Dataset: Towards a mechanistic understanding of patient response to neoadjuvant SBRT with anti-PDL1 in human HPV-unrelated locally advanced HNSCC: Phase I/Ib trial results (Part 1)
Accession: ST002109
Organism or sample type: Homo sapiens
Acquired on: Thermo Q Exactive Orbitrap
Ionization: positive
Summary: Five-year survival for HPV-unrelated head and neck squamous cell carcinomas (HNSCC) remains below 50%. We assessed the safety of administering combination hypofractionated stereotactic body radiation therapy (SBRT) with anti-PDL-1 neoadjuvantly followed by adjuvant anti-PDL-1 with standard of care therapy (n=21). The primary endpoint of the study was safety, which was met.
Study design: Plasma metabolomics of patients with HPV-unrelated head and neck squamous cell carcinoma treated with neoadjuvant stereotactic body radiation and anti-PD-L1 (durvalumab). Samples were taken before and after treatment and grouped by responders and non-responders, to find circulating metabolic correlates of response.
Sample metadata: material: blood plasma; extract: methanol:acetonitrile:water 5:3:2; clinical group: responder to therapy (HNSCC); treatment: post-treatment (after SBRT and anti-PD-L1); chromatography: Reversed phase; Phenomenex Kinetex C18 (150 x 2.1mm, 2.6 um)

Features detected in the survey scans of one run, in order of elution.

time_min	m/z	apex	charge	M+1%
0.61	802.336	2.2e5	-	-
0.61	827.840	2.1e5	-	-
0.61	268.961	2.0e5	-	-
0.61	610.914	2.0e5	-	-
0.61	338.965	2.0e5	-	-
0.61	575.105	2.0e5	-	-
0.61	809.821	2.0e5	-	-
0.61	725.859	1.9e5	-	-
0.61	843.815	1.8e5	-	-
0.61	741.835	1.7e5	-	-
0.61	632.368	1.6e5	-	-
0.61	110.072	1.6e5	-	-
0.61	678.902	1.6e5	-	-
0.61	201.073	1.4e5	-	-
0.61	118.984	1.4e5	-	-
0.61	599.001	1.4e5	-	-
0.61	187.049	1.2e5	-	-
0.61	707.167	1.2e5	-	-
0.61	719.840	1.0e5	-	-
0.61	914.812	3.4e5	-	-
0.61	635.377	3.2e5	-	-
0.61	948.805	2.7e5	-	-
0.61	161.128	2.2e5	-	-
0.61	463.026	2.1e5	-	-
0.61	195.099	1.6e5	-	-
0.61	381.023	1.1e5	-	-
0.62	642.862	3.3e5	-	-
0.62	922.799	3.1e5	-	-
0.62	259.064	2.4e5	-	-
0.62	608.867	2.1e5	-	-
0.62	188.176	1.9e5	-	-
0.62	336.015	1.7e5	-	-
0.62	137.010	1.5e5	-	-
0.62	813.332	1.4e5	-	-
0.62	108.949	9.8e4	-	-
0.62	969.798	2.5e5	-	-
0.62	459.940	2.0e5	-	-
0.62	649.123	1.9e5	-	-
0.62	199.990	1.8e5	-	-
0.62	258.899	1.7e5	-	-
0.62	189.135	1.4e5	-	-
0.62	171.063	1.3e5	-	-
0.62	245.048	1.3e5	-	-
0.62	120.987	1.1e5	-	-
0.62	287.070	9.4e4	-	-
0.63	898.794	2.9e5	-	-
0.63	82.027	2.4e5	-	-
0.63	598.964	2.2e5	-	-
0.63	405.968	1.8e5	-	-
0.63	214.056	1.3e5	-	-
0.63	192.074	1.3e5	-	-
0.63	135.053	1.2e5	-	-
0.63	181.083	1.2e5	-	-
0.63	172.980	3.5e5	-	-
0.63	150.932	3.3e5	-	-
0.63	428.997	2.9e5	-	-
0.63	281.993	2.0e5	-	-
0.63	473.956	1.5e5	-	-
0.63	98.919	1.4e5	-	-
0.63	263.056	1.2e5	-	-
0.64	116.993	3.2e5	-	-
0.64	384.973	3.1e5	-	-
0.64	155.043	3.1e5	-	-
0.64	170.042	2.5e5	-	-
0.64	293.022	2.2e5	-	-
0.64	205.068	2.2e5	-	-
0.64	260.949	2.1e5	-	-
0.64	166.048	2.0e5	-	-
0.64	241.008	2.0e5	-	-
0.64	306.977	1.6e5	-	-
0.64	176.029	1.5e5	-	-
0.64	148.004	3.4e5	-	-
0.64	264.852	3.4e5	-	-
0.64	176.041	3.3e5	-	-
0.64	263.008	3.3e5	-	-
0.64	308.954	2.5e5	-	-
0.64	151.039	2.5e5	-	-
0.64	175.058	1.8e5	-	-
0.65	179.048	3.1e5	-	-
0.65	98.513	2.5e5	-	-
0.65	298.101	2.1e5	-	-
0.65	296.009	1.9e5	-	-
0.65	141.066	1.7e5	-	-
0.65	139.531	9.2e4	-	-
0.65	229.118	3.4e5	-	-
0.65	276.119	3.1e5	-	-
0.65	167.031	2.0e5	-	-
0.65	320.083	1.3e5	-	-
0.66	241.154	3.5e5	-	-
0.66	172.133	3.4e5	-	-
0.66	121.040	3.3e5	-	-
0.66	85.029	3.3e5	-	-
0.66	119.084	3.3e5	-	-
0.66	250.973	3.2e5	-	-
0.66	194.118	3.2e5	-	-
0.66	214.051	2.6e5	-	-
0.66	328.916	2.5e5	-	-
0.66	100.113	2.4e5	-	-
0.66	181.009	2.4e5	-	-
0.66	80.050	2.4e5	-	-
